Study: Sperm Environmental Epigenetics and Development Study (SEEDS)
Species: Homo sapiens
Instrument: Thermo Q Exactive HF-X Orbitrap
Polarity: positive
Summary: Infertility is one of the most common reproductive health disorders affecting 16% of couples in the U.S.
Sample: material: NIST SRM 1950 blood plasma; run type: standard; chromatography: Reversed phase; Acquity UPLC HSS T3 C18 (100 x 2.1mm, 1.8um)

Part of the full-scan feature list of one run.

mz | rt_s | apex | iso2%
245.0996 | 1043 | 4.1e5 | -
569.4545 | 1044 | 2.8e6 | -
185.0421 | 1044 | 1.5e6 | -
317.3243 | 1044 | 1.3e6 | -
167.0679 | 1044 | 9.6e5 | -
223.0941 | 1044 | 8.3e5 | -
240.1650 | 1044 | 8.0e5 | -
239.1253 | 1044 | 6.9e5 | -
216.9227 | 1044 | 5.2e5 | -
233.0784 | 1044 | 5.1e5 | -
138.0532 | 1044 | 4.4e5 | -
167.1202 | 1044 | 4.0e5 | -
193.1201 | 1044 | 4.0e5 | -
156.0015 | 1044 | 3.8e5 | -
113.0710 | 1044 | 3.7e5 | -
799.6797 | 1046 | 4.9e5 | -
166.9714 | 1047 | 5.0e5 | -
366.3366 | 1047 | 4.3e5 | -
143.0680 | 1049 | 1.1e6 | -
139.9879 | 1049 | 4.8e5 | -
171.9814 | 1049 | 3.7e5 | -
185.1149 | 1050 | 4.0e6 | -
183.0993 | 1050 | 1.7e6 | -
169.0836 | 1050 | 1.3e6 | -
187.0942 | 1050 | 1.2e6 | -
377.0165 | 1050 | 7.0e5 | -
179.1044 | 1050 | 5.5e5 | -
241.1047 | 1050 | 3.3e5 | -
243.1203 | 1050 | 3.3e5 | -
155.1048 | 1050 | 3.1e5 | -
379.2430 | 1052 | 1.0e7 | -
184.0735 | 1052 | 3.4e6 | -
261.1308 | 1052 | 2.7e6 | -
197.0785 | 1052 | 1.3e6 | -
87.0816 | 1052 | 7.9e5 | -
195.0629 | 1052 | 6.0e5 | -
104.0707 | 1052 | 5.3e5 | -
85.0648 | 1052 | 5.1e5 | -
320.9566 | 1052 | 4.2e5 | -
158.9533 | 1053 | 1.5e6 | -
251.0423 | 1053 | 4.7e5 | -
99.0417 | 1053 | 4.3e5 | -
161.0242 | 1053 | 4.1e5 | -
261.1097 | 1053 | 4.1e5 | -
162.0599 | 1053 | 3.7e5 | -
167.9786 | 1055 | 1.0e6 | -
101.0032 | 1055 | 6.4e5 | -
150.1126 | 1055 | 5.3e5 | -
186.0297 | 1055 | 4.8e5 | -
186.0155 | 1055 | 4.0e5 | -
232.1543 | 1055 | 4.0e5 | -
371.9895 | 1055 | 3.8e5 | -
131.9955 | 1055 | 3.7e5 | -
158.9745 | 1055 | 3.5e5 | -
166.9883 | 1057 | 1.8e6 | -
181.0496 | 1057 | 1.8e6 | -
130.1228 | 1057 | 4.3e5 | -
161.1285 | 1058 | 1.1e6 | -
255.1565 | 1058 | 6.7e5 | -
190.9796 | 1058 | 5.1e5 | -
323.9513 | 1058 | 4.6e5 | -
192.9752 | 1058 | 3.6e5 | -
168.9859 | 1060 | 3.6e6 | -
727.5756 | 1060 | 2.9e6 | -
199.0941 | 1060 | 1.4e6 | -
183.0629 | 1060 | 1.2e6 | -
239.0889 | 1060 | 8.3e5 | -
131.1180 | 1060 | 4.7e5 | -
223.1304 | 1060 | 4.7e5 | -
127.0747 | 1060 | 4.2e5 | -
143.1181 | 1060 | 4.0e5 | -
255.1201 | 1060 | 3.9e5 | -
754.5392 | 1061 | 2.3e6 | -
150.9701 | 1061 | 8.4e5 | -
190.9777 | 1061 | 6.4e5 | -
199.1805 | 1061 | 5.4e5 | -
113.0710 | 1061 | 4.5e5 | -
134.1206 | 1061 | 3.8e5 | -
730.5388 | 1063 | 7.7e6 | -
447.3448 | 1063 | 2.6e6 | -
201.9705 | 1065 | 4.9e5 | -
173.0785 | 1066 | 9.2e6 | -
129.0523 | 1066 | 4.1e6 | -
171.0992 | 1066 | 4.1e6 | -
153.0887 | 1066 | 2.8e6 | -
157.9541 | 1066 | 2.5e6 | -
210.0069 | 1066 | 1.9e6 | -
140.0683 | 1066 | 1.7e6 | -
170.0568 | 1066 | 1.2e6 | -
829.7269 | 1066 | 8.8e5 | -
207.0992 | 1066 | 8.5e5 | -
226.9515 | 1066 | 8.5e5 | -
133.0026 | 1066 | 6.6e5 | -
129.1024 | 1066 | 6.4e5 | -
110.0578 | 1066 | 5.8e5 | -
229.1047 | 1066 | 5.2e5 | -
91.0948 | 1066 | 5.0e5 | -
356.2067 | 1066 | 4.1e5 | -
81.0699 | 1066 | 3.5e5 | -
291.9699 | 1066 | 3.4e5 | -
485.3603 | 1068 | 3.3e6 | -
153.0523 | 1068 | 8.7e5 | -
158.1176 | 1068 | 4.4e5 | -
217.0684 | 1068 | 3.5e5 | -
756.5544 | 1069 | 9.5e6 | 13
778.5363 | 1069 | 5.8e6 | -
407.2392 | 1069 | 1.6e6 | -
124.9300 | 1069 | 3.6e5 | -
184.0734 | 1071 | 8.3e6 | -
380.7496 | 1071 | 7.8e6 | -
396.2639 | 1071 | 7.4e6 | -
379.2505 | 1071 | 5.1e6 | -
380.2507 | 1072 | 6.6e6 | -
780.5550 | 1072 | 5.0e6 | 13
802.5366 | 1072 | 2.8e6 | -
419.2393 | 1072 | 8.5e5 | -
406.7403 | 1074 | 8.7e5 | -
806.5702 | 1076 | 7.3e6 | -
828.5523 | 1076 | 4.4e6 | -
79.0213 | 1076 | 5.2e5 | -
132.9779 | 1076 | 4.2e5 | -
420.2472 | 1077 | 3.0e6 | -
502.3294 | 1077 | 2.5e6 | -
164.9808 | 1077 | 4.4e5 | -
228.0038 | 1077 | 4.2e5 | -
229.0682 | 1077 | 3.7e5 | -
188.9824 | 1079 | 2.2e6 | -
166.9817 | 1079 | 1.9e6 | -
124.0734 | 1079 | 1.2e6 | -
150.9701 | 1079 | 1.1e6 | -
166.9717 | 1079 | 4.7e5 | -
131.9955 | 1079 | 4.2e5 | -
138.0915 | 1079 | 3.9e5 | -
186.0156 | 1079 | 3.9e5 | -
199.0057 | 1079 | 3.7e5 | -
155.0069 | 1079 | 3.4e5 | -
123.9930 | 1080 | 1.1e7 | -
96.0420 | 1080 | 6.0e6 | -
156.9562 | 1080 | 5.7e6 | -
208.0114 | 1080 | 4.5e6 | -
393.2584 | 1080 | 3.2e6 | -
266.9984 | 1080 | 3.2e6 | -
162.0060 | 1080 | 1.7e6 | -
234.9722 | 1080 | 1.6e6 | -
335.1252 | 1080 | 1.5e6 | -
268.9938 | 1080 | 1.1e6 | -
151.0747 | 1080 | 9.5e5 | -
160.9487 | 1080 | 8.3e5 | -
243.0162 | 1080 | 8.1e5 | -
168.9770 | 1080 | 8.0e5 | -
193.9960 | 1080 | 7.2e5 | -
352.0099 | 1080 | 5.9e5 | -
163.0131 | 1080 | 5.0e5 | -
323.9512 | 1080 | 4.9e5 | -
163.9515 | 1080 | 4.9e5 | -
272.9515 | 1080 | 4.8e5 | -
339.9635 | 1080 | 4.7e5 | -
156.0016 | 1080 | 4.6e5 | -
218.1080 | 1080 | 4.6e5 | -
251.0423 | 1080 | 4.4e5 | -
144.1384 | 1080 | 4.2e5 | -
203.9933 | 1080 | 4.1e5 | -
144.9588 | 1080 | 4.1e5 | -
425.2146 | 1080 | 4.0e5 | -
275.9989 | 1080 | 3.7e5 | -
158.9516 | 1082 | 1.9e6 | -
185.0786 | 1082 | 1.3e6 | -
160.1333 | 1082 | 5.2e5 | -
197.9827 | 1082 | 4.8e5 | -
225.0348 | 1082 | 4.6e5 | -
356.2066 | 1082 | 4.5e5 | -
180.9887 | 1082 | 3.6e5 | -
759.8643 | 1082 | 3.6e5 | -
770.5685 | 1083 | 6.5e5 | -
125.0962 | 1083 | 3.8e5 | -
166.9904 | 1085 | 8.8e5 | -
257.4801 | 1085 | 5.7e5 | -
166.9985 | 1085 | 5.2e5 | -
202.9461 | 1085 | 5.2e5 | -
193.0007 | 1085 | 4.9e5 | -
142.0864 | 1085 | 4.6e5 | -
129.9718 | 1085 | 4.4e5 | -
217.1799 | 1085 | 4.1e5 | -
336.9678 | 1085 | 4.0e5 | -
87.0998 | 1085 | 3.8e5 | -
717.5911 | 1086 | 2.5e6 | -
313.9566 | 1086 | 6.2e5 | -
420.2471 | 1088 | 6.6e6 | -
361.1670 | 1088 | 3.4e6 | -
799.0309 | 1090 | 1.5e6 | -
408.2476 | 1091 | 1.1e7 | -
407.7482 | 1091 | 9.0e6 | -
478.3294 | 1091 | 7.0e6 | -
337.1671 | 1091 | 6.4e6 | 36
406.7479 | 1091 | 4.2e6 | -
338.1649 | 1091 | 2.1e6 | -
769.5611 | 1091 | 1.7e6 | -
335.1667 | 1091 | 8.2e5 | -
84.2835 | 1093 | 3.3e6 | -
832.5867 | 1093 | 6.8e5 | -
830.5681 | 1096 | 9.7e6 | -
173.0785 | 1096 | 6.5e6 | -
96.0420 | 1096 | 4.7e6 | -
266.9984 | 1096 | 3.3e6 | -
433.2552 | 1096 | 3.0e6 | -
215.1254 | 1096 | 2.0e6 | -
432.7560 | 1096 | 1.9e6 | -
202.9461 | 1096 | 4.4e5 | -
249.1098 | 1096 | 4.3e5 | -
223.0273 | 1096 | 3.1e5 | -
166.9817 | 1097 | 1.5e6 | -
502.3297 | 1097 | 6.2e5 | -
164.0015 | 1097 | 5.8e5 | -
207.0162 | 1097 | 4.5e5 | -
195.0629 | 1097 | 4.5e5 | -
137.9545 | 1097 | 3.2e5 | -
113.0710 | 1097 | 3.0e5 | -
421.2551 | 1099 | 4.4e6 | -
504.3452 | 1099 | 3.7e6 | -
87.0821 | 1099 | 6.6e5 | -
129.9718 | 1099 | 5.3e5 | -
201.9705 | 1099 | 4.8e5 | -
759.8646 | 1099 | 4.7e5 | -
154.1227 | 1099 | 4.3e5 | -
162.1278 | 1099 | 4.1e5 | -
161.0014 | 1099 | 3.9e5 | -
135.1017 | 1099 | 3.8e5 | -
420.7560 | 1100 | 3.7e6 | -
87.1741 | 1100 | 1.6e6 | -
812.5417 | 1100 | 9.6e5 | -
807.0690 | 1100 | 9.3e5 | -
87.2856 | 1100 | 6.4e5 | -
87.1749 | 1100 | 6.1e5 | -
325.9838 | 1100 | 5.0e5 | -
193.0007 | 1100 | 4.2e5 | -
419.7557 | 1102 | 2.3e6 | -
161.0111 | 1102 | 4.4e5 | -
167.0584 | 1102 | 4.4e5 | -
731.6068 | 1103 | 8.4e6 | -
766.5760 | 1105 | 6.7e6 | -
167.9880 | 1105 | 6.5e6 | -
141.0911 | 1105 | 3.4e5 | -
788.5572 | 1107 | 8.5e6 | -
753.5886 | 1107 | 5.7e6 | -
818.5679 | 1107 | 5.5e6 | -
796.5867 | 1107 | 4.4e6 | -
830.5681 | 1107 | 3.6e6 | -
834.6027 | 1107 | 1.9e6 | -
168.9774 | 1107 | 1.2e6 | -
89.6165 | 1107 | 9.1e5 | -
413.2663 | 1107 | 8.2e5 | -
164.9821 | 1107 | 7.0e5 | -
780.5520 | 1108 | 5.8e6 | -
814.5731 | 1108 | 5.0e6 | -
91.0543 | 1108 | 1.5e6 | -
441.2977 | 1108 | 1.5e6 | -
95.0856 | 1108 | 1.2e6 | -
792.5916 | 1109 | 4.6e6 | -
433.7639 | 1109 | 7.0e5 | -
107.9616 | 1109 | 4.8e5 | -
335.1252 | 1111 | 1.5e6 | -
253.1409 | 1111 | 6.1e5 | -
199.1805 | 1111 | 4.7e5 | -
255.1565 | 1111 | 4.3e5 | -
412.7586 | 1112 | 2.7e6 | -
133.0026 | 1112 | 5.2e5 | -
195.0629 | 1112 | 5.0e5 | -
339.1828 | 1114 | 3.0e6 | -
757.6226 | 1114 | 2.1e6 | -
478.3295 | 1115 | 9.2e6 | -
409.2549 | 1115 | 6.7e6 | -
371.2091 | 1115 | 3.8e6 | -
407.7558 | 1115 | 3.4e6 | -
84.5075 | 1115 | 2.5e6 | -
408.7558 | 1115 | 2.5e6 | -
744.5911 | 1115 | 2.2e6 | -
836.6087 | 1119 | 1.6e6 | -
87.0820 | 1119 | 6.3e5 | -
190.9796 | 1119 | 6.2e5 | -
215.0890 | 1119 | 4.7e5 | -
228.9835 | 1119 | 4.0e5 | -
223.0637 | 1119 | 3.9e5 | -
794.6067 | 1120 | 9.8e6 | -
816.5888 | 1120 | 4.2e6 | -
164.9908 | 1120 | 4.4e5 | -
192.9753 | 1120 | 4.0e5 | -
770.6068 | 1122 | 2.2e6 | -
180.9887 | 1122 | 5.1e5 | -
158.9984 | 1122 | 5.1e5 | -
213.1461 | 1122 | 5.0e5 | -
275.9989 | 1122 | 5.0e5 | -
215.0527 | 1122 | 5.0e5 | -
144.9588 | 1122 | 4.9e5 | -
322.9891 | 1122 | 4.7e5 | -
330.0085 | 1122 | 4.2e5 | -
209.0095 | 1122 | 4.0e5 | -
504.3450 | 1123 | 1.6e6 | -
820.5836 | 1123 | 9.6e5 | -
120.9946 | 1123 | 4.7e5 | -
433.7638 | 1125 | 5.4e6 | -
434.2634 | 1125 | 4.9e6 | -
421.7638 | 1128 | 8.6e6 | -
506.3609 | 1128 | 6.3e6 | -
420.7634 | 1128 | 3.5e6 | -
815.0624 | 1128 | 3.3e6 | -
87.3980 | 1128 | 3.0e6 | -
797.5903 | 1128 | 6.8e5 | -
422.2633 | 1129 | 8.7e6 | -
337.1670 | 1129 | 6.4e6 | -
339.1626 | 1129 | 2.3e6 | -
338.1648 | 1129 | 1.4e6 | -
809.0856 | 1129 | 1.4e6 | -
420.2651 | 1129 | 8.3e5 | -
836.6175 | 1133 | 3.6e6 | -
166.9808 | 1134 | 2.3e6 | -
167.9787 | 1134 | 1.0e6 | -
118.1251 | 1134 | 6.8e5 | -
186.0297 | 1134 | 5.9e5 | -
290.9251 | 1134 | 5.4e5 | -
199.1805 | 1134 | 4.8e5 | -
338.0036 | 1134 | 4.7e5 | -
744.5909 | 1136 | 2.4e6 | -
168.9760 | 1136 | 1.0e6 | -
249.1850 | 1136 | 5.5e5 | -
215.0890 | 1136 | 5.4e5 | -
339.9631 | 1136 | 5.3e5 | -
252.0114 | 1136 | 4.9e5 | -
213.0733 | 1136 | 4.9e5 | -
255.1565 | 1136 | 4.7e5 | -
177.0072 | 1136 | 4.6e5 | -
99.0417 | 1136 | 4.2e5 | -
233.0784 | 1136 | 3.9e5 | -
429.3727 | 1137 | 1.9e6 | -
483.3811 | 1137 | 1.1e6 | -
818.6056 | 1137 | 8.1e5 | -
179.0680 | 1137 | 5.5e5 | -
150.1126 | 1137 | 4.9e5 | -
161.0111 | 1137 | 4.8e5 | -
163.9514 | 1137 | 3.8e5 | -
613.4806 | 1139 | 3.2e6 | -
87.0821 | 1139 | 9.4e5 | -
164.9896 | 1139 | 7.0e5 | -
336.9681 | 1139 | 5.8e5 | -
495.9429 | 1139 | 5.5e5 | -
238.0245 | 1139 | 4.9e5 | -
141.0312 | 1139 | 4.3e5 | -
563.4649 | 1141 | 2.8e6 | -
834.5993 | 1142 | 1.1e7 | -
746.6065 | 1142 | 4.2e6 | -
435.2709 | 1142 | 2.9e6 | -
434.7717 | 1142 | 2.7e6 | -
506.3607 | 1142 | 2.4e6 | -
257.4800 | 1142 | 6.8e5 | -
194.0323 | 1142 | 5.6e5 | -
179.1043 | 1142 | 4.9e5 | -
212.9725 | 1142 | 4.0e5 | -
663.4540 | 1144 | 9.6e6 | -
796.6225 | 1144 | 1.5e6 | -
164.9903 | 1144 | 5.7e5 | -
639.4963 | 1145 | 6.3e6 | -
794.6063 | 1145 | 2.8e6 | -
408.2821 | 1145 | 7.0e5 | -
139.9879 | 1145 | 5.6e5 | -
79.0212 | 1145 | 5.0e5 | -
759.6380 | 1147 | 5.9e6 | 10
781.6201 | 1147 | 2.6e6 | -
217.1798 | 1148 | 4.0e5 | -
762.6015 | 1150 | 2.4e6 | -
770.6064 | 1150 | 1.3e6 | -
74.0682 | 1150 | 4.4e5 | -
97.0648 | 1150 | 3.9e5 | -
336.9682 | 1152 | 4.8e5 | -
278.9983 | 1152 | 4.3e5 | -
589.4806 | 1153 | 8.5e6 | -
187.0578 | 1153 | 4.4e5 | -
421.7892 | 1155 | 1.7e6 | -
226.9513 | 1155 | 5.7e5 | -
91.0543 | 1155 | 5.2e5 | -
129.1023 | 1155 | 4.8e5 | -
796.6223 | 1156 | 4.8e6 | -
191.0212 | 1156 | 5.8e5 | -
785.6538 | 1160 | 6.8e6 | 12
807.6358 | 1160 | 3.1e6 | -
421.2899 | 1160 | 2.5e6 | -
506.3608 | 1160 | 2.5e6 | -
423.2704 | 1160 | 1.4e6 | -
420.2897 | 1160 | 1.1e6 | -
810.5992 | 1161 | 9.3e6 | -
838.6330 | 1161 | 1.6e6 | -
212.0047 | 1161 | 4.7e5 | -
152.0064 | 1163 | 5.9e5 | -
